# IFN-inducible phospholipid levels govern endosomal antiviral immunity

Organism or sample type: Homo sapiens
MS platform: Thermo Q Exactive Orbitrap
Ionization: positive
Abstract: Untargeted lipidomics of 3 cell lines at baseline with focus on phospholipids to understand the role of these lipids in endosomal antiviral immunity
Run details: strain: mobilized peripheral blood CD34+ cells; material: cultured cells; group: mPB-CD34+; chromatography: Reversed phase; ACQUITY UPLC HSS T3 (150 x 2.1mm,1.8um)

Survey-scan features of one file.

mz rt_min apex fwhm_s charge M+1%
339.2894 10.45 1.6e4 9 - -
1471.9613 10.45 1.4e4 4 - -
866.6621 10.46 4.7e4 11 1 54
127.1272 10.46 4.6e4 17 - -
572.5248 10.46 4.5e4 7 1 36
537.4877 10.46 3.7e4 7 1 36
512.5038 10.46 3.5e4 5 - -
824.6145 10.46 3.1e4 11 1 44
203.9713 10.46 1.8e4 81 - -
450.9365 10.46 1.4e4 22 - -
246.0325 10.46 1.1e4 7 - -
704.5576 10.48 6.9e4 5 1 51
141.1321 10.48 4.1e4 8 - -
684.6131 10.48 2.8e4 4 - -
664.5719 10.48 2.4e4 51 - -
726.5409 10.48 2.0e4 4 - -
299.2582 10.48 1.7e4 7 - -
183.1757 10.48 1.6e4 104 - -
641.5464 10.49 7.7e4 5 - -
433.0047 10.49 6.4e4 4 - -
605.4751 10.49 5.6e4 5 - -
515.0076 10.49 3.3e4 26 - -
598.5405 10.49 2.9e4 7 - -
670.5981 10.49 2.6e4 4 - -
657.4608 10.49 1.9e4 33 - -
190.0121 10.49 1.5e4 37 - -
266.1727 10.49 1.2e4 6 - -
603.4618 10.51 1.0e5 7 1 35
662.6078 10.51 5.5e4 16 1 48
770.6502 10.51 2.2e4 14 - -
227.0014 10.51 1.8e4 79 - -
182.1905 10.51 1.5e4 179 - -
197.1939 10.51 1.5e4 54 - -
198.1984 10.51 1.1e4 11 - -
225.9975 10.52 1.8e4 77 - -
661.5151 10.52 1.6e4 4 - -
128.1290 10.52 1.0e4 11 - -
806.6054 10.54 1.0e5 7 1 52
155.1477 10.54 6.8e4 33 - -
141.1328 10.54 5.1e4 23 - -
169.1624 10.54 2.6e4 71 - -
132.1331 10.54 2.6e4 50 - -
155.2082 10.54 2.0e4 69 - -
141.1855 10.54 1.7e4 37 - -
200.2010 10.54 1.2e4 7 - -
920.6433 10.55 7.0e4 7 1 50
892.6780 10.55 6.1e4 10 1 48
810.6842 10.55 5.7e4 4 - -
748.6200 10.55 4.3e4 11 1 51
184.0734 10.55 4.2e4 10 - -
851.6370 10.55 3.2e4 7 1 54
1469.0208 10.55 3.1e4 7 1 73
756.5887 10.55 2.6e4 9 1 59
828.5876 10.55 2.3e4 4 - -
871.7368 10.55 2.1e4 5 - -
485.3586 10.55 1.4e4 121 - -
235.2504 10.55 1.2e4 34 - -
300.2896 10.55 1.1e4 9 - -
809.6503 10.57 8.9e4 7 1 46
774.6361 10.57 6.9e4 11 1 49
179.0478 10.57 3.2e4 176 - -
832.6200 10.57 2.8e4 6 1 73
767.5339 10.57 1.5e4 172 - -
159.0417 10.57 1.3e4 14 - -
774.5993 10.58 9.1e4 7 1 53
784.6655 10.58 6.0e4 5 1 55
684.2027 10.58 5.5e4 5 - -
664.6224 10.58 3.3e4 6 - -
646.5247 10.58 3.1e4 12 - -
894.6283 10.58 2.1e4 7 - -
687.5523 10.58 1.6e4 7 - -
850.6673 10.58 1.4e4 5 - -
313.2735 10.60 8.9e4 7 - -
839.6993 10.60 7.2e4 8 1 66
686.5925 10.60 5.2e4 10 1 48
226.0228 10.60 3.1e4 120 - -
824.6516 10.60 1.3e4 7 - -
800.6162 10.61 7.4e4 7 1 48
617.4777 10.61 2.9e4 7 1 40
691.5472 10.61 2.5e4 9 1 42
918.6942 10.61 2.5e4 14 - -
225.0024 10.61 2.4e4 97 - -
850.6315 10.61 2.1e4 11 - -
205.0859 10.61 1.2e4 25 - -
617.5110 10.63 4.9e4 5 1 43
826.6299 10.63 2.2e4 6 - -
791.6336 10.63 2.0e4 6 - -
817.7030 10.63 1.5e4 10 - -
811.6626 10.63 1.5e4 7 - -
647.5281 10.63 1.4e4 7 - -
227.9965 10.63 1.3e4 49 - -
227.2008 10.63 1.3e4 71 - -
854.5807 10.63 1.2e4 9 - -
974.7497 10.63 6.6e4 5 1 73
577.5185 10.63 4.8e4 5 - -
339.2893 10.63 3.1e4 7 - -
444.3795 10.63 1.4e4 16 - -
700.5718 10.63 1.1e4 9 - -
295.0701 10.63 1.1e4 6 - -
662.5713 10.66 4.5e4 5 - -
816.6465 10.66 4.4e4 11 1 56
783.6128 10.66 4.2e4 59 - -
643.5270 10.66 3.4e4 5 - -
197.1978 10.66 3.0e4 18 - -
842.6630 10.66 2.8e4 10 1 55
242.0364 10.66 2.3e4 101 - -
669.5655 10.66 2.1e4 6 - -
919.6968 10.66 1.9e4 11 - -
1471.0344 10.66 1.6e4 5 - -
660.5413 10.66 1.3e4 7 - -
503.3772 10.66 1.0e4 7 - -
668.6188 10.66 4.5e4 10 1 48
603.5342 10.66 2.6e4 6 - -
790.6816 10.66 2.0e4 11 - -
858.6366 10.66 1.5e4 43 - -
244.0335 10.66 1.5e4 82 - -
199.9564 10.66 1.5e4 44 - -
270.0579 10.66 1.3e4 21 - -
441.2612 10.66 1.2e4 14 - -
132.1450 10.66 1.2e4 4 - -
155.1070 10.66 1.1e4 7 - -
646.6146 10.69 3.0e4 4 - -
203.0339 10.69 2.0e4 77 - -
827.7009 10.69 1.9e4 10 1 79
155.1424 10.69 1.4e4 11 - -
255.1953 10.69 1.0e4 18 - -
268.0608 10.69 3.5e4 50 - -
210.0077 10.69 2.8e4 49 - -
304.0375 10.69 1.5e4 42 - -
192.0070 10.69 1.1e4 10 - -
600.5560 10.72 3.7e4 7 1 39
224.0008 10.72 3.2e4 82 - -
868.6782 10.72 3.2e4 11 1 52
678.6389 10.72 2.1e4 4 - -
245.0288 10.72 1.4e4 51 - -
277.9219 10.72 1.3e4 10 - -
133.1444 10.72 1.2e4 5 - -
801.6841 10.72 7.1e4 9 1 46
565.5187 10.72 2.6e4 6 1 39
894.6930 10.72 2.3e4 13 - -
605.5117 10.72 2.1e4 6 - -
411.3464 10.72 1.8e4 4 - -
201.9534 10.72 1.3e4 37 - -
187.1441 10.72 1.1e4 10 - -
669.5776 10.75 1.0e5 4 1 43
633.5062 10.75 7.2e4 4 1 45
238.0357 10.75 5.5e4 167 - -
712.6449 10.75 2.9e4 5 - -
698.6293 10.75 2.7e4 5 - -
246.0324 10.75 1.2e4 14 - -
249.2672 10.75 9.4e3 8 - -
263.0664 10.75 9.3e3 6 - -
127.0834 10.75 9.2e3 5 - -
127.1271 10.75 4.2e4 16 - -
540.5350 10.75 4.0e4 5 1 43
670.6334 10.75 2.0e4 4 - -
235.9869 10.75 1.8e4 90 - -
162.1278 10.75 1.1e4 5 - -
222.0047 10.75 1.0e4 11 - -
183.1938 10.77 1.4e4 21 - -
834.6361 10.78 9.1e4 6 1 41
155.1489 10.78 7.0e4 19 - -
758.6062 10.78 3.9e4 7 1 54
127.1273 10.78 3.5e4 18 - -
127.1186 10.78 1.6e4 12 - -
785.6212 10.78 1.5e4 5 - -
168.1577 10.78 1.3e4 9 - -
854.5828 10.78 1.2e4 22 - -
141.1205 10.78 1.1e4 7 - -
812.6971 10.80 1.0e5 5 - -
698.2547 10.80 9.3e4 4 1 66
808.6203 10.80 5.4e4 9 1 45
654.5666 10.80 3.9e4 5 - -
834.6783 10.80 3.1e4 4 - -
221.9794 10.80 2.7e4 102 - -
714.6235 10.80 2.2e4 10 - -
296.0678 10.80 1.5e4 38 - -
715.5867 10.80 1.3e4 5 - -
692.6547 10.81 4.1e4 5 - -
194.9605 10.81 2.3e4 94 - -
674.5564 10.81 2.1e4 9 - -
154.1231 10.81 1.4e4 25 - -
153.0636 10.81 1.2e4 34 - -
347.3630 10.81 1.2e4 13 - -
213.9662 10.81 9.7e3 14 - -
784.6178 10.83 3.2e4 18 - -
619.5270 10.84 8.7e4 5 - -
841.7151 10.84 8.3e4 10 1 56
341.3049 10.84 3.9e4 6 - -
828.6467 10.84 3.4e4 7 1 46
802.6321 10.84 3.4e4 7 1 73
243.0318 10.84 2.4e4 83 - -
522.5972 10.84 1.7e4 14 - -
231.0752 10.84 1.3e4 40 - -
662.6444 10.84 1.2e4 4 - -
238.0104 10.84 9.7e3 12 - -
640.5873 10.86 9.3e4 4 1 38
684.6496 10.86 3.7e4 5 - -
642.5669 10.86 2.9e4 9 1 40
922.6596 10.86 2.5e4 9 1 71
645.5427 10.86 2.5e4 4 - -
339.2894 10.86 1.3e4 8 - -
253.2161 10.86 1.2e4 9 - -
300.2897 10.86 1.0e4 14 - -
670.6104 10.87 7.5e4 4 1 38
706.6806 10.87 6.6e4 5 1 54
854.6611 10.87 2.5e4 6 1 47
605.5505 10.87 2.2e4 4 - -
873.7517 10.87 1.2e4 6 - -
197.2107 10.87 1.2e4 70 - -
252.2434 10.87 1.0e4 12 - -
622.6132 10.89 7.3e4 5 1 43
604.6022 10.89 3.6e4 4 - -
544.4935 10.89 2.6e4 7 - -
159.0417 10.89 1.4e4 89 - -
258.0635 10.89 1.1e4 7 - -
674.6454 10.90 2.2e4 4 - -
843.7218 10.90 1.7e4 10 - -
798.6814 10.90 1.5e4 7 - -
916.6029 10.92 1.6e4 33 - -
155.1669 10.92 1.3e4 12 - -
878.6981 10.93 1.8e4 11 - -
448.3504 10.93 1.4e4 33 - -
988.6420 10.93 1.1e4 10 - -
198.1984 10.93 1.1e4 17 - -
225.2325 10.93 1.1e4 7 - -
155.1609 10.95 7.8e4 143 - -
638.6081 10.95 4.3e4 16 1 52
870.6938 10.95 2.5e4 19 1 64
857.6380 10.95 2.5e4 54 - -
183.1941 10.95 1.5e4 14 - -
661.5377 10.96 8.6e4 5 1 43
664.6238 10.96 4.2e4 17 1 53
439.3779 10.96 4.1e4 5 - -
624.6291 10.96 2.5e4 3 - -
698.6625 10.96 2.5e4 4 - -
740.6757 10.96 2.5e4 5 - -
726.6603 10.96 2.2e4 4 - -
666.6389 10.96 1.6e4 3 - -
250.2510 10.96 1.3e4 30 - -
278.2886 10.96 1.3e4 26 - -
802.6678 10.96 1.1e4 9 - -
301.1412 10.96 1.1e4 7 - -
680.4824 10.96 1.0e4 6 - -
216.0530 10.96 1.0e4 16 - -
162.1279 10.96 1.0e4 15 - -
668.6546 10.98 3.5e4 6 1 54
383.3159 10.98 1.8e4 5 - -
844.6794 10.98 1.5e4 9 - -
686.5563 10.98 1.5e4 84 - -
266.1729 10.98 1.4e4 46 - -
175.9548 10.98 1.2e4 28 - -
222.0046 10.98 1.1e4 10 - -
216.1597 10.98 1.0e4 5 - -
207.1380 10.98 1.0e4 12 - -
682.5979 10.99 1.1e5 5 1 45
786.6392 10.99 2.7e4 10 - -
803.6786 10.99 2.1e4 56 - -
687.5545 10.99 1.7e4 5 - -
129.1297 10.99 1.5e4 149 - -
916.7094 10.99 1.5e4 6 - -
920.7097 10.99 1.4e4 9 - -
286.2376 10.99 1.1e4 32 - -
266.2115 10.99 1.1e4 5 - -
249.2430 10.99 1.0e4 8 - -
239.2483 10.99 1.0e4 14 - -
720.6861 11.01 4.1e4 3 1 42
856.6355 11.01 3.6e4 68 - -
170.1670 11.01 3.0e4 250 - -
558.5093 11.01 2.4e4 10 - -
636.6290 11.01 2.2e4 3 - -
829.7171 11.01 1.8e4 9 - -
279.2317 11.01 1.8e4 126 - -
568.5663 11.01 1.6e4 4 - -
700.5719 11.01 1.4e4 23 - -
702.5878 11.01 1.9e4 8 - -
812.6535 11.01 1.3e4 5 - -
155.1596 11.04 6.3e4 49 - -
141.1431 11.04 5.9e4 72 - -
127.1270 11.04 3.7e4 17 - -
896.7090 11.04 1.8e4 13 1 68
708.6134 11.04 1.6e4 4 - -
712.6808 11.04 4.3e4 4 1 42
264.1571 11.04 1.7e4 69 - -
836.6505 11.04 1.2e4 4 - -
168.1496 11.04 1.1e4 5 - -
647.5582 11.07 6.8e4 5 1 42
341.3049 11.07 4.9e4 5 - -
670.5980 11.07 3.3e4 8 1 47
200.2009 11.07 1.4e4 134 - -
676.6602 11.07 8.7e4 5 1 49
846.2921 11.07 7.7e4 4 1 86
682.6706 11.07 2.1e4 5 - -
155.1750 11.07 2.0e4 42 - -
800.6599 11.07 1.6e4 4 - -
141.1567 11.07 1.6e4 27 - -
668.6187 11.07 1.4e4 4 - -
133.1444 11.07 1.3e4 35 - -
376.2176 11.07 1.3e4 23 - -
578.9033 11.07 1.2e4 17 - -
496.9003 11.07 1.2e4 9 - -
672.6264 11.10 1.0e5 4 1 52
708.6975 11.10 9.9e4 4 1 52
736.6115 11.10 4.5e4 35 1 47
826.7128 11.10 3.2e4 6 - -
830.6624 11.10 2.4e4 8 1 74
979.8390 11.10 9.6e3 10 - -
141.1327 11.12 4.9e4 16 - -
280.1622 11.12 1.5e4 82 - -
944.7403 11.12 1.4e4 5 - -
155.1477 11.13 7.5e4 40 - -
572.5249 11.13 6.3e4 7 1 38
737.5470 11.13 4.6e4 3 - -
180.1092 11.13 4.2e4 51 - -
153.0903 11.13 4.1e4 58 - -
306.2039 11.13 3.8e4 87 - -
773.6433 11.13 3.3e4 3 - -
715.5893 11.13 1.7e4 11 - -
988.6416 11.13 1.5e4 16 - -
855.7020 11.13 1.3e4 3 - -
187.1440 11.13 1.3e4 139 - -
253.2160 11.13 1.1e4 80 - -
420.3186 11.13 1.0e4 6 - -
725.6400 11.15 8.8e4 4 1 43
689.5687 11.15 7.7e4 5 1 45
647.4586 11.15 3.9e4 3 - -
467.4091 11.15 3.4e4 4 - -
704.6911 11.15 2.7e4 5 - -
840.6263 11.15 2.3e4 52 - -
768.7068 11.15 2.1e4 7 - -
843.7322 11.15 1.9e4 8 - -
705.5430 11.15 1.7e4 4 - -
171.1379 11.15 1.6e4 113 - -
570.5455 11.15 1.5e4 4 - -
236.0120 11.15 1.5e4 79 - -
205.0859 11.15 1.4e4 82 - -
220.0336 11.15 9.5e3 6 - -
127.1271 11.16 4.7e4 23 - -
814.6770 11.16 4.4e4 7 - -
696.6854 11.16 3.9e4 7 - -
439.3779 11.16 2.2e4 6 - -
183.1935 11.16 1.4e4 12 - -
680.4817 11.16 1.0e4 13 - -
162.1278 11.16 8.8e3 7 - -
710.6289 11.19 9.7e4 5 1 47
840.7289 11.19 2.1e4 14 - -
929.6771 11.19 1.6e4 47 - -
586.5406 11.21 3.7e4 10 1 46
144.0380 11.21 1.2e4 16 - -
736.6441 11.22 3.1e4 5 1 59
779.6609 11.24 1.0e5 56 1 45
828.6911 11.24 5.4e4 8 1 54
698.6297 11.24 4.7e4 7 1 47
740.7117 11.24 3.3e4 4 1 63
696.6488 11.24 3.2e4 14 1 50
972.7686 11.24 1.6e4 4 - -
271.2268 11.24 1.4e4 88 - -
710.7014 11.25 2.9e4 5 1 63
127.1182 11.25 2.8e4 74 - -
670.6329 11.25 2.3e4 5 - -
722.6654 11.25 2.1e4 2 - -
804.6811 11.25 1.5e4 24 - -
183.1939 11.25 1.5e4 14 - -
155.0875 11.25 1.4e4 37 - -
154.1230 11.25 1.3e4 80 - -
415.2112 11.25 1.1e4 5 - -
930.6765 11.25 1.1e4 7 - -
854.7429 11.27 1.8e4 10 - -
503.3771 11.27 1.4e4 153 - -
978.8353 11.27 1.4e4 35 - -
678.6756 11.28 5.9e4 4 1 49
584.5610 11.28 1.6e4 4 - -
420.3185 11.28 1.1e4 16 - -
141.1328 11.30 5.5e4 12 - -
127.1183 11.30 2.7e4 9 - -
265.0865 11.30 1.5e4 28 - -
139.0502 11.30 1.3e4 109 - -
375.2142 11.31 6.7e4 91 - -
242.1749 11.31 5.1e4 191 - -
732.7224 11.31 2.8e4 4 - -
845.7258 11.31 2.5e4 48 - -
750.6600 11.31 2.4e4 4 - -
928.6755 11.31 2.1e4 65 - -
213.1597 11.31 2.1e4 186 - -
781.6618 11.31 1.9e4 45 - -
427.3783 11.31 1.7e4 65 - -
466.1755 11.31 1.5e4 74 - -
1050.8755 11.31 1.5e4 42 - -
282.2789 11.31 1.2e4 128 - -
589.4459 11.31 1.0e4 10 - -
209.1536 11.31 9.4e3 12 - -
600.5560 11.33 7.7e4 7 1 37
753.6748 11.33 6.2e4 9 1 38
717.5997 11.33 6.2e4 4 1 51
1030.6894 11.33 2.7e4 54 - -
883.7347 11.33 2.5e4 7 - -
467.4096 11.33 1.7e4 6 - -
684.6488 11.33 1.7e4 4 - -
343.2953 11.33 1.6e4 69 - -
872.7086 11.33 1.3e4 14 - -
